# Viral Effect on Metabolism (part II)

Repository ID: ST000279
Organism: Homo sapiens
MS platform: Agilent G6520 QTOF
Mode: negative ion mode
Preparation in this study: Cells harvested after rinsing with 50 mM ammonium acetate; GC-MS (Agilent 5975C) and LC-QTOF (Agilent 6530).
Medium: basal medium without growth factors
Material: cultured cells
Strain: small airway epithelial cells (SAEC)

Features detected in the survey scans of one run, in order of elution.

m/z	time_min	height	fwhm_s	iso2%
177.985	10.99	1.9e3	104	-
238.959	10.99	1.4e3	22	-
456.836	10.99	1.3e3	34	-
474.955	10.99	1.3e3	18	-
384.954	10.99	1.2e3	11	-
291.097	11.01	2.3e3	38	-
258.986	11.01	2.3e3	81	-
392.935	11.01	2.1e3	43	-
134.973	11.01	1.7e3	148	-
329.058	11.01	1.6e3	14	-
277.026	11.03	1.3e3	9	-
478.998	11.03	1.2e3	7	-
253.074	11.04	3.5e3	193	-
339.043	11.04	2.2e3	83	-
255.026	11.06	2.4e3	31	-
246.898	11.06	1.6e3	42	-
337.032	11.06	1.3e3	29	-
146.046	11.08	3.1e3	34	-
274.053	11.08	2.3e3	24	-
180.953	11.08	2.0e3	89	-
330.981	11.08	1.9e3	42	-
353.179	11.08	1.4e3	9	-
380.982	11.08	1.3e3	19	-
430.977	11.08	1.3e3	31	-
280.978	11.09	3.3e3	85	-
156.954	11.09	2.7e3	68	-
275.102	11.09	1.5e3	28	-
621.347	11.09	1.2e3	19	-
228.104	11.11	2.1e3	28	-
334.138	11.11	1.6e3	23	-
444.973	11.11	1.3e3	34	-
518.960	11.13	1.3e3	34	-
207.199	11.13	1.3e3	67	-
448.263	11.13	1.3e3	34	-
489.287	11.14	2.0e3	15	-
249.076	11.14	1.9e3	8	-
222.931	11.14	1.7e3	61	-
217.084	11.14	1.5e3	17	-
143.021	11.14	1.4e3	79	-
192.068	11.16	1.9e3	31	-
347.214	11.16	1.3e3	22	-
476.180	11.18	2.2e3	16	-
286.102	11.18	1.8e3	93	-
371.188	11.18	1.4e3	17	-
514.296	11.18	1.4e3	11	-
218.987	11.18	1.4e3	39	-
412.994	11.19	1.6e3	46	-
478.963	11.19	1.4e3	23	-
360.988	11.21	2.0e3	83	-
351.088	11.21	1.3e3	5	-
195.045	11.21	1.3e3	11	-
427.009	11.21	1.2e3	14	-
307.029	11.24	1.9e3	56	-
98.952	11.24	1.8e3	106	-
329.063	11.24	1.4e3	7	-
217.089	11.24	1.3e3	21	-
201.062	11.24	1.3e3	25	-
205.054	11.26	2.9e3	108	-
326.908	11.26	1.5e3	28	-
372.999	11.28	2.1e3	37	-
430.971	11.28	1.4e3	44	-
196.991	11.28	1.3e3	24	-
365.249	11.28	1.3e3	15	-
345.012	11.29	3.7e3	19	-
209.069	11.29	3.2e3	175	-
463.292	11.29	1.8e3	17	-
275.104	11.29	1.6e3	11	-
287.103	11.29	1.2e3	9	-
358.168	11.31	1.9e3	70	-
418.252	11.31	1.6e3	42	-
349.036	11.31	1.4e3	17	-
293.178	11.33	2.0e3	171	-
416.843	11.33	1.9e3	37	-
591.331	11.33	1.7e3	36	-
165.017	11.33	1.5e3	26	-
286.915	11.34	2.5e3	76	-
217.087	11.34	1.5e3	14	-
269.042	11.34	1.2e3	16	-
220.065	11.36	2.7e3	135	-
254.958	11.36	2.5e3	13	-
384.951	11.36	1.5e3	22	-
391.242	11.36	1.5e3	34	-
248.052	11.36	1.4e3	32	-
249.035	11.38	4.0e3	42	-
461.288	11.38	2.5e3	27	-
276.942	11.38	1.9e3	91	-
275.053	11.38	1.7e3	63	-
310.877	11.39	3.8e3	72	-
222.935	11.39	1.4e3	7	-
274.055	11.41	2.7e3	24	-
230.987	11.41	2.5e3	74	-
350.868	11.41	2.3e3	72	-
302.946	11.41	2.3e3	75	-
426.961	11.41	1.7e3	45	-
463.284	11.41	1.5e3	13	-
360.931	11.41	1.3e3	7	-
165.020	11.43	1.5e3	12	-
326.903	11.43	1.4e3	29	-
232.921	11.43	1.4e3	19	-
497.276	11.43	1.3e3	41	-
318.921	11.43	1.3e3	11	-
344.962	11.44	3.7e3	48	-
255.026	11.44	1.9e3	17	-
248.047	11.44	1.5e3	20	-
347.219	11.44	1.3e3	7	-
368.917	11.46	1.9e3	49	-
192.064	11.46	1.7e3	22	-
531.286	11.46	1.5e3	23	-
444.967	11.48	1.3e3	11	-
380.981	11.48	1.3e3	16	-
517.283	11.49	1.6e3	43	-
384.949	11.49	1.5e3	22	-
174.953	11.49	1.3e3	11	-
320.996	11.51	1.7e3	51	-
323.198	11.51	1.3e3	19	-
195.045	11.51	1.2e3	8	-
243.076	11.53	2.6e3	60	-
225.080	11.53	2.0e3	82	-
366.842	11.53	1.8e3	45	-
461.283	11.54	2.5e3	6	-
516.290	11.54	1.4e3	14	-
347.214	11.54	1.4e3	7	-
325.019	11.56	1.6e3	16	-
689.387	11.56	1.3e3	78	-
318.915	11.56	1.3e3	6	-
446.261	11.56	1.2e3	20	-
259.068	11.58	1.8e3	12	-
267.036	11.58	1.5e3	48	-
174.955	11.58	1.4e3	18	-
384.954	11.59	1.6e3	10	-
351.093	11.61	1.3e3	38	-
231.979	11.61	1.3e3	21	-
376.962	11.63	1.5e3	49	-
342.824	11.63	1.2e3	20	-
278.925	11.64	1.8e3	19	-
537.335	11.64	1.6e3	80	-
263.102	11.64	1.6e3	59	-
291.093	11.66	2.0e3	5	-
529.283	11.66	1.8e3	66	-
432.819	11.66	1.3e3	26	-
365.243	11.68	1.4e3	12	-
318.920	11.69	1.6e3	39	-
471.263	11.69	1.5e3	31	-
881.025	11.69	1.5e3	705	-
132.012	11.69	1.3e3	119	-
165.022	11.71	1.6e3	12	-
278.982	11.71	1.3e3	28	-
470.254	11.73	2.8e3	55	-
263.062	11.73	2.1e3	8	-
302.888	11.73	1.5e3	57	-
296.940	11.73	1.4e3	13	-
176.929	11.73	1.3e3	88	-
476.317	11.74	1.6e3	12	-
529.290	11.76	1.6e3	13	-
474.262	11.76	1.4e3	57	-
214.939	11.79	3.5e3	81	-
194.057	11.79	1.4e3	99	-
336.966	11.79	1.3e3	38	-
326.851	11.81	2.7e3	56	-
192.069	11.81	2.3e3	95	-
220.943	11.83	2.9e3	69	-
706.994	11.83	1.3e3	107	-
357.218	11.84	1.9e3	38	-
291.101	11.86	1.8e3	5	-
173.106	11.86	1.3e3	10	-
360.930	11.88	1.7e3	25	-
238.903	11.88	1.5e3	80	-
462.280	11.91	1.3e3	14	-
494.297	11.93	2.1e3	68	-
260.880	11.93	2.0e3	35	-
488.277	11.94	1.9e3	32	-
461.287	11.96	2.8e3	32	-
263.051	11.96	2.2e3	8	-
254.957	11.98	2.8e3	36	-
472.254	11.98	1.9e3	68	-
342.825	11.98	1.7e3	47	-
330.981	11.98	1.5e3	43	-
165.022	11.98	1.3e3	14	-
505.271	11.98	1.3e3	12	-
419.230	11.98	1.2e3	10	-
463.291	11.99	2.0e3	38	-
476.324	11.99	1.8e3	13	-
486.251	11.99	1.4e3	8	-
275.103	12.03	1.6e3	45	-
232.918	12.03	1.5e3	17	-
231.981	12.04	1.3e3	21	-
278.928	12.06	2.2e3	54	-
418.252	12.08	1.6e3	52	-
271.023	12.08	1.4e3	32	-
236.918	12.09	1.4e3	50	-
194.941	12.11	3.2e3	108	-
473.281	12.11	2.3e3	92	-
337.232	12.11	2.0e3	54	-
261.127	12.11	2.0e3	120	-
365.235	12.11	1.8e3	30	-
236.915	12.11	1.5e3	15	-
516.289	12.13	1.6e3	23	-
450.307	12.13	1.4e3	12	-
192.957	12.14	2.9e3	67	-
391.246	12.14	1.8e3	30	-
260.881	12.14	1.6e3	31	-
273.021	12.16	2.2e3	54	-
235.181	12.16	1.9e3	179	-
462.271	12.16	1.5e3	19	-
472.254	12.18	2.0e3	14	-
245.044	12.19	3.5e3	13	-
530.299	12.19	1.6e3	22	-
352.863	12.19	1.4e3	21	-
543.298	12.19	1.3e3	36	-
230.913	12.21	1.4e3	56	-
294.902	12.23	1.5e3	9	-
255.020	12.23	1.4e3	27	-
194.983	12.23	1.3e3	19	-
318.147	12.23	1.2e3	19	-
196.990	12.24	2.0e3	83	-
292.912	12.24	1.7e3	17	-
446.253	12.24	1.6e3	38	-
460.237	12.24	1.4e3	6	-
463.285	12.26	2.4e3	16	-
230.987	12.26	2.3e3	27	-
130.993	12.26	2.3e3	124	-
305.035	12.26	2.1e3	30	-
174.954	12.28	1.4e3	8	-
468.272	12.29	1.5e3	44	-
334.146	12.29	1.3e3	12	-
151.027	12.31	4.2e3	25	-
286.102	12.31	2.2e3	38	-
476.330	12.33	2.4e3	14	-
227.101	12.33	1.5e3	19	-
499.279	12.33	1.3e3	44	-
276.052	12.33	1.3e3	60	-
388.132	12.34	1.9e3	78	-
490.288	12.34	1.8e3	51	-
275.050	12.34	1.4e3	9	-
373.206	12.34	1.3e3	32	-
504.283	12.34	1.3e3	6	-
664.352	12.34	1.2e3	22	-
165.035	12.36	2.5e3	17	-
444.246	12.36	2.0e3	45	-
231.979	12.36	1.9e3	35	-
418.254	12.36	1.5e3	5	-
317.096	12.36	1.3e3	45	-
635.357	12.38	2.7e3	97	-
165.039	12.38	2.6e3	7	-
308.101	12.38	1.7e3	8	-
513.294	12.39	2.4e3	110	-
173.958	12.39	2.1e3	93	-
583.351	12.39	1.5e3	15	-
261.057	12.41	2.0e3	75	-
308.098	12.41	1.6e3	10	-
178.983	12.41	1.3e3	110	-
565.323	12.41	1.3e3	11	-
94.981	12.43	3.1e3	122	-
460.290	12.43	1.7e3	7	-
262.074	12.43	1.5e3	92	-
344.975	12.43	1.4e3	7	-
445.259	12.43	1.4e3	31	-
485.286	12.43	1.2e3	13	-
274.053	12.44	3.5e3	91	-
211.067	12.44	2.1e3	41	-
494.298	12.44	2.1e3	29	-
225.079	12.44	1.8e3	20	-
192.903	12.44	1.3e3	60	-
477.314	12.44	1.2e3	19	-
755.454	12.44	1.2e3	37	-
201.025	12.46	2.0e3	56	-
177.984	12.46	1.2e3	16	-
273.026	12.49	2.7e3	12	-
472.252	12.49	2.2e3	45	-
446.246	12.49	1.8e3	21	-
292.916	12.49	1.4e3	15	-
394.974	12.49	1.3e3	54	-
532.299	12.49	1.2e3	14	-
365.231	12.51	2.1e3	6	-
112.986	12.51	1.5e3	128	-
517.285	12.53	2.9e3	87	-
529.286	12.53	2.3e3	32	-
502.253	12.53	2.0e3	42	-
232.921	12.53	1.9e3	7	-
462.271	12.53	1.6e3	9	-
636.357	12.53	1.2e3	86	-
431.177	12.53	1.2e3	22	-
515.293	12.54	4.1e3	109	-
217.003	12.54	3.7e3	47	-
516.290	12.54	2.2e3	47	-
490.285	12.54	2.0e3	40	-
318.262	12.54	1.3e3	29	-
352.861	12.54	1.2e3	7	-
663.360	12.56	2.4e3	134	-
292.911	12.56	1.4e3	6	-
470.255	12.58	3.1e3	73	-
531.288	12.58	2.3e3	44	-
270.932	12.58	2.1e3	19	-
474.260	12.58	1.8e3	44	-
501.275	12.58	1.5e3	7	-
503.277	12.59	3.0e3	82	-
136.937	12.59	2.7e3	124	-
444.243	12.59	2.3e3	39	-
505.275	12.59	1.7e3	14	-
491.274	12.59	1.3e3	20	-
460.237	12.59	1.2e3	10	-
281.248	12.61	4.2e3	5	-
241.216	12.61	2.8e3	23	-
957.970	12.61	2.8e3	4	-
968.003	12.61	2.3e3	4	-
269.247	12.61	2.3e3	9	-
325.021	12.61	2.3e3	55	-
345.087	12.61	2.1e3	104	-
530.307	12.61	1.8e3	52	-
543.299	12.61	1.6e3	18	-
691.976	12.61	1.5e3	12	-
275.052	12.61	1.5e3	13	-
127.001	12.61	1.4e3	9	-
519.286	12.61	1.2e3	9	-
202.054	12.63	3.3e3	135	-
210.915	12.63	1.9e3	79	-
61.989	12.63	1.8e3	59	-
486.250	12.63	1.4e3	17	-
318.147	12.63	1.3e3	42	-
276.050	12.63	1.2e3	20	-
339.036	12.64	1.9e3	56	-
156.952	12.64	1.7e3	9	-
365.109	12.64	1.5e3	84	-
330.978	12.64	1.5e3	10	-
180.995	12.66	2.4e3	37	-
114.926	12.66	1.7e3	30	-
165.023	12.66	1.4e3	13	-
366.842	12.66	1.2e3	27	-
132.937	12.68	3.4e3	84	-
275.105	12.68	1.8e3	60	-
263.102	12.68	1.5e3	6	-
528.276	12.68	1.3e3	16	-
418.250	12.69	1.9e3	22	-
460.294	12.69	1.7e3	7	-
342.828	12.69	1.6e3	9	-
228.932	12.69	1.5e3	29	-
500.263	12.69	1.2e3	20	-
461.282	12.71	4.0e3	59	-
273.021	12.71	1.2e3	9	-
174.059	12.73	3.1e3	128	-
244.905	12.73	3.1e3	28	-
260.879	12.73	2.9e3	23	-
130.994	12.73	1.6e3	59	-
565.316	12.73	1.3e3	22	-
665.336	12.73	1.2e3	32	-
462.274	12.74	1.8e3	25	-
276.855	12.74	1.4e3	26	-
326.851	12.76	2.9e3	23	-
236.862	12.76	2.2e3	24	-
334.144	12.76	1.8e3	46	-
477.319	12.76	1.3e3	19	-
215.036	12.76	1.2e3	26	-
156.983	12.78	2.0e3	10	-
418.255	12.78	2.0e3	6	-
495.280	12.78	1.4e3	21	-
406.246	12.78	1.4e3	47	-
621.353	12.78	1.3e3	23	-
355.032	12.78	1.2e3	9	-
637.343	12.79	1.9e3	67	-
206.913	12.79	1.3e3	25	-
417.270	12.81	2.5e3	26	-
448.265	12.81	2.3e3	108	-
230.992	12.81	1.9e3	9	-
446.251	12.81	1.8e3	18	-
472.261	12.81	1.8e3	10	-
262.075	12.81	1.7e3	30	-
460.289	12.81	1.7e3	7	-
592.330	12.81	1.4e3	84	-
591.334	12.83	1.9e3	96	-
342.825	12.83	1.7e3	21	-
225.076	12.83	1.2e3	21	-
263.102	12.84	1.5e3	13	-
491.276	12.84	1.4e3	24	-
174.956	12.84	1.2e3	9	-
607.382	12.86	3.9e3	143	-
473.280	12.86	3.3e3	46	-
463.280	12.86	2.6e3	30	-
271.014	12.86	1.8e3	17	-
196.994	12.86	1.7e3	31	-
351.095	12.86	1.5e3	52	-
661.369	12.86	1.5e3	117	-
263.105	12.86	1.3e3	10	-
514.299	12.88	3.4e3	76	-
391.249	12.88	1.9e3	21	-
505.278	12.88	1.6e3	13	-
222.889	12.88	1.5e3	25	-
471.262	12.89	2.1e3	78	-
339.037	12.89	1.9e3	6	-
583.347	12.89	1.8e3	80	-
516.297	12.89	1.8e3	18	-
502.248	12.89	1.7e3	26	-
241.218	12.89	1.5e3	23	-
543.293	12.89	1.4e3	10	-
377.187	12.89	1.2e3	30	-
435.285	12.91	3.2e3	91	-
475.298	12.91	2.5e3	114	-
529.284	12.91	2.0e3	16	-
474.267	12.91	1.7e3	22	-
445.269	12.91	1.6e3	14	-
497.273	12.91	1.4e3	25	-
